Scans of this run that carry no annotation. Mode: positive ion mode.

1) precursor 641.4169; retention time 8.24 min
117.059 2
117.096 5
175.138 3
186.128 2
233.179 2
313.204 2
389.253 3
447.291 2
505.303 2
581.389 2
612.413 3
612.923 2
613.413 2
641.418 100

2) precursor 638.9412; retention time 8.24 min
117.096 97
157.128 38
175.135 84
233.176 42
389.213 60
389.246 44
447.267 50
505.297 60
563.343 62
581.720 36
612.419 100
612.917 80
621.376 66
636.060 43

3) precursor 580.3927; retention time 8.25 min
81.037 38
117.095 75
166.096 32
175.139 57
313.197 39
331.212 31
389.252 100
447.297 44
461.277 53
513.323 31
539.306 39
563.388 33
577.367 38
577.695 32

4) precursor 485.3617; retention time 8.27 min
483.382 11
485.361 100

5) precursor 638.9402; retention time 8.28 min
99.085 32
117.095 95
175.136 70
186.129 32
233.177 42
389.216 42
389.253 37
447.263 44
505.296 36
581.242 100
612.417 93
612.922 47
635.426 65
636.413 46

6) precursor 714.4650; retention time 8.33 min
99.085 2
117.096 4
172.096 2
175.138 4
186.129 2
233.176 2
389.249 2
419.232 2
477.272 2
535.317 2
593.352 2
651.401 2
709.438 3
714.466 100

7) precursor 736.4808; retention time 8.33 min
99.086 2
103.044 3
117.096 6
157.128 2
175.138 6
233.179 4
389.251 4
405.209 2
447.293 2
521.303 2
579.347 3
637.382 3
695.427 2
736.481 100

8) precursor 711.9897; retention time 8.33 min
117.095 100
157.127 25
175.138 71
186.128 47
233.178 56
389.254 27
419.230 39
477.269 40
535.314 32
593.359 29
651.398 44
685.466 32
708.468 32
709.439 55

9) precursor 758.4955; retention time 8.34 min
99.085 5
117.096 13
157.127 5
175.137 7
186.129 3
233.181 3
291.217 2
391.193 3
447.296 2
507.278 3
565.324 2
681.406 3
739.448 4
758.494 100

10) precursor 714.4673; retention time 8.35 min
103.044 3
117.095 6
157.109 3
175.137 5
186.128 2
233.176 2
313.202 2
389.256 2
419.225 2
535.311 2
593.353 3
651.393 2
709.435 3
714.466 100

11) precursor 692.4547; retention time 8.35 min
87.049 2
103.044 2
117.095 5
157.107 2
157.126 2
175.136 3
375.200 2
433.244 2
447.303 2
491.286 2
549.322 2
607.362 3
665.406 2
692.454 100

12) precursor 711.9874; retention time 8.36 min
87.049 40
103.043 50
117.095 100
157.113 33
175.138 94
186.129 48
233.178 52
389.255 52
477.269 39
535.307 33
593.349 49
651.393 51
708.469 50
709.440 61

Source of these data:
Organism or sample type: Mus musculus
MS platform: impact
Study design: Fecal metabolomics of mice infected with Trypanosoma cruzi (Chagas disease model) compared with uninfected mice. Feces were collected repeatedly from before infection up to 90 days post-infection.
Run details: latitude and longitude as deposited: 32.84 N, 117.26 W; health: Chagas disease (infected); time: day 7 post-infection; extract: 50% methanol; method: LC-MS C18 positive ESI, maXis Impact; material: feces; treatment: Trypanosoma cruzi infection (CL+Luc); infection phase: post
MassIVE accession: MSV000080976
